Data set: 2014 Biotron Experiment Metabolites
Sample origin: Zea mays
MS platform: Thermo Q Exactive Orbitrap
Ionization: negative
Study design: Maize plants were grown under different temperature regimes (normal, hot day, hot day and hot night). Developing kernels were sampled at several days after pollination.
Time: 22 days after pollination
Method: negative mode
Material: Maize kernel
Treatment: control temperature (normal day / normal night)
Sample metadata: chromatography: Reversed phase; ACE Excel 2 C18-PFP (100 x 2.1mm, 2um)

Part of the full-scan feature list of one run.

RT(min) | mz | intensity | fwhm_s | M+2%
8.31 | 514.156 | 3.0e6 | 5 | 5
8.31 | 582.144 | 8.1e5 | 5 | 6
8.44 | 91.003 | 9.3e6 | 22 | -
8.50 | 164.957 | 7.2e5 | 272 | -
8.55 | 190.051 | 5.3e6 | 4 | -
8.56 | 258.038 | 7.4e5 | 4 | -
8.67 | 173.082 | 7.5e5 | 5 | -
8.77 | 96.969 | 7.9e5 | 230 | -
8.77 | 310.931 | 6.4e5 | 369 | -
8.81 | 242.943 | 1.5e6 | 440 | -
8.83 | 91.003 | 9.2e6 | 15 | -
8.84 | 289.082 | 9.5e5 | 5 | 2
8.95 | 112.999 | 4.3e5 | 111 | -
8.96 | 220.062 | 6.2e5 | 5 | -
8.99 | 91.003 | 8.9e6 | 2 | -
9.07 | 174.956 | 5.1e6 | 578 | -
9.08 | 91.003 | 9.4e6 | 13 | -
9.28 | 91.003 | 9.1e6 | 3 | -
9.33 | 209.079 | 5.3e5 | 4 | -
9.34 | 187.098 | 1.9e6 | 5 | 1
9.35 | 91.003 | 9.3e6 | 5 | -
9.60 | 343.176 | 6.2e6 | 4 | 2
9.60 | 389.181 | 2.5e6 | 4 | 4
9.60 | 411.164 | 2.0e6 | 5 | 3
9.60 | 479.151 | 5.8e5 | 4 | 4
9.62 | 91.003 | 9.5e6 | 19 | -
9.79 | 91.003 | 9.4e6 | 14 | -
9.82 | 102.956 | 5.8e5 | 565 | -
9.98 | 287.056 | 4.5e5 | 5 | 3
10.01 | 91.003 | 9.2e6 | 13 | -
10.05 | 182.988 | 1.2e6 | 40 | -
10.14 | 91.003 | 9.1e6 | 2 | -
10.23 | 294.982 | 7.6e5 | 7 | -
10.24 | 230.986 | 5.9e5 | 7 | -
10.28 | 456.259 | 7.5e6 | 4 | 4
10.28 | 524.246 | 1.7e6 | 5 | 5
10.28 | 592.235 | 4.6e5 | 5 | 5
10.39 | 196.025 | 9.5e5 | 9 | -
10.41 | 539.167 | 1.2e6 | 5 | 7
10.46 | 91.003 | 9.4e6 | 19 | -
10.63 | 329.233 | 6.7e5 | 6 | 3
10.65 | 181.087 | 5.1e5 | 5 | -
10.69 | 242.176 | 9.7e5 | 4 | 1
10.74 | 91.003 | 9.6e6 | 29 | -
10.76 | 180.973 | 2.4e6 | 532 | -
10.98 | 344.978 | 7.1e5 | 7 | -
11.11 | 116.928 | 4.5e5 | 591 | -
11.18 | 329.233 | 7.6e5 | 5 | 2
11.23 | 91.003 | 9.3e6 | 39 | -
11.23 | 179.071 | 1.0e6 | 6 | -
11.24 | 271.061 | 7.1e5 | 5 | 2
11.29 | 213.015 | 1.9e6 | 7 | 1
11.34 | 301.072 | 2.2e6 | 5 | 2
11.63 | 243.160 | 4.2e5 | 4 | -
11.66 | 394.975 | 4.5e5 | 9 | -
11.71 | 91.003 | 9.2e6 | 10 | -
11.78 | 329.233 | 6.9e5 | 5 | -
11.78 | 861.247 | 4.7e5 | 6 | 16
11.95 | 91.003 | 9.2e6 | 27 | -
12.22 | 293.175 | 3.4e6 | 5 | 2
12.22 | 361.163 | 6.5e5 | 5 | 3
12.28 | 91.003 | 9.0e6 | 22 | -
12.28 | 309.171 | 4.4e5 | 5 | 3
12.40 | 721.365 | 5.1e5 | 4 | 11
12.43 | 595.288 | 1.9e6 | 4 | 6
12.43 | 96.969 | 5.4e5 | 5 | -
12.46 | 407.041 | 3.3e6 | 7 | 6
12.48 | 164.957 | 4.8e5 | 88 | -
12.59 | 595.288 | 6.4e5 | 5 | -
12.59 | 96.969 | 5.3e5 | 111 | -
12.69 | 191.108 | 4.3e5 | 6 | -
12.71 | 520.267 | 7.8e5 | 5 | 5
12.72 | 239.129 | 5.3e5 | 5 | -
12.79 | 333.135 | 6.9e5 | 5 | 4
12.80 | 265.148 | 6.4e6 | 7 | 5
12.83 | 91.003 | 9.1e6 | 17 | -
12.83 | 791.368 | 1.1e6 | 4 | 10
12.84 | 723.381 | 5.4e6 | 4 | 10
12.84 | 562.315 | 5.4e5 | 6 | -
12.86 | 520.267 | 4.8e5 | 5 | -
12.87 | 293.175 | 8.1e6 | 4 | 2
12.87 | 361.164 | 8.3e5 | 4 | 3
12.88 | 269.131 | 1.0e6 | 21 | 2
12.89 | 91.003 | 8.9e6 | 11 | -
12.89 | 315.254 | 1.6e6 | 5 | 2
13.00 | 476.279 | 2.3e6 | 4 | 5
13.02 | 723.381 | 4.5e6 | 4 | 10
13.02 | 791.368 | 9.8e5 | 4 | 11
13.05 | 507.273 | 2.4e6 | 6 | 5
13.07 | 315.254 | 1.5e6 | 5 | 2
13.16 | 476.279 | 4.8e6 | 4 | 4
13.16 | 544.265 | 8.6e5 | 4 | 5
13.23 | 309.174 | 1.7e6 | 5 | 2
13.23 | 91.003 | 8.8e6 | 14 | -
13.29 | 224.093 | 2.7e6 | 5 | 1
13.29 | 91.003 | 8.4e6 | 3 | -
13.33 | 91.003 | 8.2e6 | 1 | -
13.36 | 564.331 | 1.1e7 | 6 | 6
13.36 | 700.304 | 5.6e5 | 7 | -
13.36 | 632.318 | 1.9e6 | 6 | 6
13.38 | 353.200 | 9.6e5 | 4 | 4
13.39 | 91.003 | 8.5e6 | 4 | -
13.40 | 194.082 | 7.3e6 | 5 | 1
13.41 | 699.382 | 6.6e5 | 4 | 10
13.45 | 91.003 | 8.8e6 | 9 | -
13.47 | 397.227 | 5.0e5 | 5 | 5
13.55 | 311.168 | 6.1e5 | 10 | 5
13.57 | 452.278 | 4.3e6 | 5 | 3
13.57 | 520.264 | 7.1e5 | 5 | 4
13.59 | 91.003 | 8.1e6 | 2 | -
13.63 | 483.273 | 2.7e6 | 7 | -
13.64 | 433.237 | 1.2e6 | 12 | 5
13.65 | 277.144 | 6.9e5 | 5 | 2
13.68 | 561.327 | 1.3e6 | 4 | 7
13.68 | 229.009 | 1.1e6 | 5 | -
13.68 | 529.301 | 5.1e5 | 4 | 7
13.71 | 91.003 | 8.2e6 | 9 | -
13.85 | 540.330 | 9.1e6 | 7 | 6
13.85 | 608.317 | 1.6e6 | 7 | 6
13.85 | 676.304 | 4.8e5 | 7 | 8
13.86 | 561.327 | 4.9e5 | 5 | 7
13.87 | 410.039 | 5.7e5 | 8 | -
13.89 | 409.037 | 3.0e6 | 8 | -
13.90 | 91.003 | 7.9e6 | 3 | -
13.90 | 293.179 | 3.3e6 | 6 | 4
14.00 | 91.003 | 8.1e6 | 6 | -
14.04 | 566.346 | 9.3e5 | 7 | 6
14.07 | 91.003 | 7.9e6 | 6 | -
14.09 | 221.155 | 4.6e6 | 4 | -
14.13 | 91.003 | 8.1e6 | 6 | -
14.13 | 325.184 | 7.1e5 | 11 | -
14.23 | 91.003 | 7.7e6 | 4 | -
14.28 | 91.003 | 7.8e6 | 8 | -
14.29 | 337.205 | 7.4e5 | 5 | -
14.32 | 339.199 | 5.1e5 | 20 | -
14.32 | 425.106 | 4.2e5 | 5 | 9
14.33 | 233.154 | 6.3e5 | 5 | -
14.43 | 381.231 | 4.3e5 | 5 | 4
14.47 | 985.610 | 1.6e6 | 32 | -
14.52 | 91.003 | 7.7e6 | 10 | -
14.52 | 986.616 | 9.0e5 | 31 | -
14.57 | 91.003 | 7.2e6 | 2 | -
14.60 | 91.003 | 7.4e6 | 2 | -
14.63 | 91.003 | 7.2e6 | 3 | -
14.67 | 91.003 | 7.1e6 | 2 | -
14.70 | 91.003 | 7.0e6 | 3 | -
14.73 | 295.227 | 8.4e5 | 6 | 2
14.74 | 91.003 | 7.3e6 | 8 | -
14.86 | 91.003 | 7.1e6 | 3 | -
14.96 | 834.521 | 1.4e6 | 83 | 7
14.96 | 311.202 | 1.0e6 | 5 | 3
14.99 | 91.003 | 7.3e6 | 14 | -
15.01 | 833.517 | 2.8e6 | 87 | -
15.26 | 91.003 | 6.9e6 | 11 | -
15.26 | 295.227 | 4.6e5 | 6 | 2
15.28 | 399.275 | 4.7e5 | 5 | 4
15.34 | 91.003 | 6.6e6 | 5 | -
15.34 | 250.144 | 6.7e5 | 5 | -
15.41 | 91.003 | 6.6e6 | 5 | -
15.52 | 295.227 | 4.3e5 | 7 | -
15.60 | 91.003 | 6.5e6 | 11 | -
15.70 | 91.003 | 6.3e6 | 8 | -
15.79 | 91.003 | 6.3e6 | 3 | -
15.82 | 91.003 | 6.5e6 | 2 | -
15.83 | 857.520 | 1.4e6 | 21 | -
15.85 | 841.516 | 7.2e5 | 13 | 17
15.87 | 91.003 | 6.3e6 | 6 | -
15.89 | 758.543 | 1.1e6 | 11 | -
15.91 | 759.547 | 5.0e5 | 12 | 6
15.93 | 91.003 | 6.2e6 | 1 | -
15.94 | 91.003 | 6.2e6 | 2 | -
15.96 | 91.003 | 6.4e6 | 2 | -
16.00 | 91.003 | 6.0e6 | 1 | -
16.07 | 983.595 | 3.1e6 | 13 | 20
16.14 | 91.003 | 6.3e6 | 4 | -
16.17 | 91.003 | 6.2e6 | 4 | -
16.23 | 91.003 | 5.9e6 | 4 | -
16.25 | 831.505 | 9.7e5 | 25 | -
16.32 | 91.003 | 6.0e6 | 5 | -
16.38 | 533.182 | 4.6e5 | 6 | 43
16.38 | 91.003 | 6.0e6 | 2 | -
16.40 | 91.003 | 6.1e6 | 2 | -
16.40 | 347.219 | 6.9e5 | 6 | 3
16.40 | 415.208 | 5.5e5 | 6 | -
16.41 | 279.233 | 2.8e6 | 6 | 2
16.41 | 248.960 | 1.9e6 | 617 | -
16.43 | 112.985 | 2.1e7 | 634 | 1
16.43 | 316.948 | 8.4e5 | 538 | -
16.44 | 91.003 | 5.9e6 | 4 | -
16.46 | 758.540 | 5.2e5 | 7 | 12
16.60 | 91.003 | 6.2e6 | 8 | -
16.62 | 621.436 | 4.6e5 | 11 | 10
16.69 | 91.003 | 6.8e6 | 5 | -
16.73 | 91.003 | 6.6e6 | 2 | -
16.83 | 91.003 | 7.7e6 | 7 | -
16.87 | 738.506 | 2.8e6 | 14 | -
16.88 | 806.494 | 4.5e5 | 14 | 14
16.91 | 91.003 | 7.8e6 | 7 | -
17.00 | 91.003 | 8.0e6 | 3 | -
17.01 | 83.025 | 1.5e7 | 1 | -
17.01 | 109.041 | 3.9e6 | 1 | -
17.01 | 121.052 | 2.1e6 | 2 | -
17.01 | 124.052 | 1.5e6 | 5 | -
17.01 | 121.041 | 1.0e6 | 3 | -
17.01 | 82.041 | 8.3e5 | 1 | -
17.01 | 98.025 | 7.7e5 | 1 | -
17.01 | 111.020 | 6.1e5 | 31 | -
17.01 | 129.032 | 4.4e5 | 1 | -
17.02 | 90.009 | 1.3e7 | 4 | 2
17.02 | 107.036 | 6.3e6 | 2 | -
17.02 | 145.052 | 4.2e6 | 4 | -
17.02 | 134.036 | 2.9e6 | 3 | 4
17.02 | 91.030 | 2.8e6 | 5 | -
17.02 | 107.025 | 2.5e6 | 3 | -
17.02 | 120.057 | 2.2e6 | 3 | -
17.02 | 95.025 | 1.7e6 | 3 | -
17.02 | 132.057 | 1.6e6 | 4 | -
17.02 | 136.052 | 1.2e6 | 2 | -
17.02 | 148.051 | 1.0e6 | 2 | -
17.02 | 124.015 | 8.1e5 | 2 | -
17.02 | 147.067 | 6.2e5 | 4 | -
17.02 | 171.067 | 5.8e5 | 3 | -
17.02 | 125.035 | 5.3e5 | 5 | -
17.02 | 136.015 | 4.3e5 | 2 | -
17.02 | 116.025 | 1.8e7 | 4 | 3
17.02 | 131.036 | 1.6e7 | 3 | 4
17.02 | 92.025 | 1.3e7 | 5 | -
17.02 | 117.021 | 1.0e7 | 3 | 21
17.02 | 110.036 | 6.1e6 | 3 | -
17.02 | 141.021 | 5.8e6 | 3 | 2
17.02 | 122.036 | 5.7e6 | 3 | -
17.02 | 130.041 | 5.4e6 | 4 | 18
17.02 | 108.020 | 4.5e6 | 2 | 6
17.02 | 103.017 | 4.2e6 | 4 | 8
17.02 | 120.020 | 4.1e6 | 5 | 3
17.02 | 143.036 | 3.9e6 | 3 | 14
17.02 | 157.052 | 3.5e6 | 4 | 16
17.02 | 104.025 | 3.5e6 | 4 | 11
17.02 | 155.036 | 3.4e6 | 3 | 7
17.02 | 144.044 | 3.4e6 | 4 | 30
17.02 | 118.005 | 2.9e6 | 2 | -
17.02 | 130.028 | 2.7e6 | 3 | -
17.02 | 121.028 | 2.7e6 | 3 | -
17.02 | 132.020 | 2.6e6 | 3 | 6
17.02 | 142.016 | 2.4e6 | 3 | -
17.02 | 133.052 | 2.3e6 | 3 | -
17.02 | 158.047 | 2.3e6 | 3 | -
17.02 | 156.031 | 2.2e6 | 3 | -
17.02 | 128.013 | 2.1e6 | 3 | 4
17.02 | 170.047 | 2.0e6 | 3 | 10
17.02 | 142.041 | 1.8e6 | 4 | 15
17.02 | 119.036 | 1.6e6 | 3 | -
17.02 | 147.031 | 1.5e6 | 2 | 11
17.02 | 159.031 | 1.5e6 | 2 | 10
17.02 | 172.063 | 1.4e6 | 2 | -
17.02 | 146.036 | 1.4e6 | 3 | 19
17.02 | 161.047 | 1.3e6 | 2 | -
17.02 | 144.020 | 1.3e6 | 3 | -
17.02 | 182.047 | 1.2e6 | 3 | 13
17.02 | 149.047 | 1.2e6 | 2 | -
17.02 | 168.031 | 1.2e6 | 3 | -
17.02 | 135.031 | 1.2e6 | 2 | -
17.02 | 169.052 | 1.2e6 | 3 | 28
17.02 | 142.028 | 1.2e6 | 4 | -
17.02 | 159.067 | 1.1e6 | 3 | -
17.02 | 184.062 | 1.1e6 | 3 | -
17.02 | 132.031 | 1.1e6 | 2 | -
17.02 | 104.013 | 1.1e6 | 4 | -
17.02 | 212.937 | 1.1e6 | 2 | -
17.02 | 167.036 | 1.0e6 | 3 | -
17.02 | 80.001 | 1.0e6 | 4 | -
17.02 | 107.012 | 1.0e6 | 3 | -
17.02 | 154.028 | 9.9e5 | 4 | -
17.02 | 106.017 | 9.5e5 | 4 | -
17.02 | 144.056 | 9.1e5 | 5 | -
17.02 | 79.017 | 9.0e5 | 5 | -
17.02 | 190.928 | 8.8e5 | 3 | -
17.02 | 150.031 | 8.5e5 | 3 | -
17.02 | 144.031 | 8.4e5 | 2 | -
17.02 | 80.025 | 8.3e5 | 4 | -
17.02 | 158.036 | 7.7e5 | 3 | -
17.02 | 133.016 | 7.6e5 | 3 | -
17.02 | 145.016 | 7.6e5 | 2 | -
17.02 | 93.020 | 7.5e5 | 3 | -
17.02 | 173.046 | 7.5e5 | 2 | -
17.02 | 169.039 | 7.4e5 | 3 | -
17.02 | 129.021 | 7.2e5 | 3 | -
17.02 | 146.939 | 6.9e5 | 3 | -
17.02 | 174.042 | 6.8e5 | 2 | -
17.02 | 123.031 | 6.8e5 | 2 | -
17.02 | 145.028 | 6.4e5 | 3 | -
17.02 | 94.004 | 6.3e5 | 3 | -
17.02 | 160.062 | 6.3e5 | 3 | -
17.02 | 139.944 | 6.2e5 | 2 | -
17.02 | 156.044 | 6.1e5 | 3 | -
17.02 | 164.940 | 6.1e5 | 2 | -
17.02 | 133.028 | 6.0e5 | 3 | -
17.02 | 143.049 | 6.0e5 | 4 | -
17.02 | 166.016 | 5.8e5 | 3 | -
17.02 | 196.063 | 5.7e5 | 3 | -
17.02 | 165.020 | 5.5e5 | 4 | -
17.02 | 231.931 | 5.4e5 | 3 | -
17.02 | 160.039 | 5.2e5 | 2 | -
17.02 | 180.031 | 5.2e5 | 3 | -
17.02 | 197.058 | 5.1e5 | 2 | -
17.02 | 109.028 | 5.1e5 | 3 | -
17.02 | 121.004 | 5.1e5 | 5 | -
17.02 | 171.031 | 5.0e5 | 2 | -
17.02 | 183.055 | 5.0e5 | 3 | -
17.02 | 194.047 | 4.8e5 | 3 | -
17.02 | 186.934 | 4.7e5 | 3 | -
17.02 | 155.024 | 4.5e5 | 3 | -
17.02 | 146.023 | 4.3e5 | 2 | -
17.02 | 183.042 | 4.3e5 | 2 | -
17.03 | 118.041 | 7.5e6 | 5 | 1
17.03 | 93.009 | 2.4e6 | 4 | -
17.03 | 158.059 | 8.2e5 | 4 | -
17.03 | 168.044 | 7.3e5 | 4 | -
17.03 | 82.017 | 5.9e5 | 5 | -
17.03 | 181.052 | 5.1e5 | 3 | -
17.03 | 93.033 | 4.3e5 | 4 | -
17.04 | 114.010 | 2.7e6 | 3 | 10
17.04 | 128.025 | 1.9e6 | 4 | -
17.04 | 140.025 | 1.8e6 | 4 | 24
17.04 | 124.028 | 1.2e6 | 5 | -
17.04 | 127.018 | 7.9e5 | 2 | -
17.04 | 109.004 | 7.0e5 | 5 | -
17.04 | 154.041 | 5.2e5 | 4 | -
17.04 | 89.014 | 5.0e6 | 5 | 10
17.04 | 105.033 | 3.1e6 | 5 | -
17.04 | 115.030 | 1.3e6 | 5 | -
17.04 | 96.032 | 4.3e5 | 6 | -
17.05 | 119.049 | 2.3e6 | 6 | -
17.05 | 117.033 | 1.5e6 | 6 | -
17.05 | 113.014 | 7.9e5 | 5 | -
17.05 | 134.060 | 6.1e5 | 5 | -
17.05 | 120.044 | 1.1e6 | 12 | -
17.05 | 88.006 | 5.3e5 | 3 | -
17.06 | 102.022 | 4.6e5 | 5 | -
17.06 | 79.029 | 9.2e5 | 6 | -
17.07 | 80.916 | 9.7e5 | 10 | -
17.07 | 78.918 | 9.3e5 | 10 | -
17.07 | 85.004 | 5.7e5 | 6 | -
17.08 | 78.022 | 5.0e5 | 7 | -
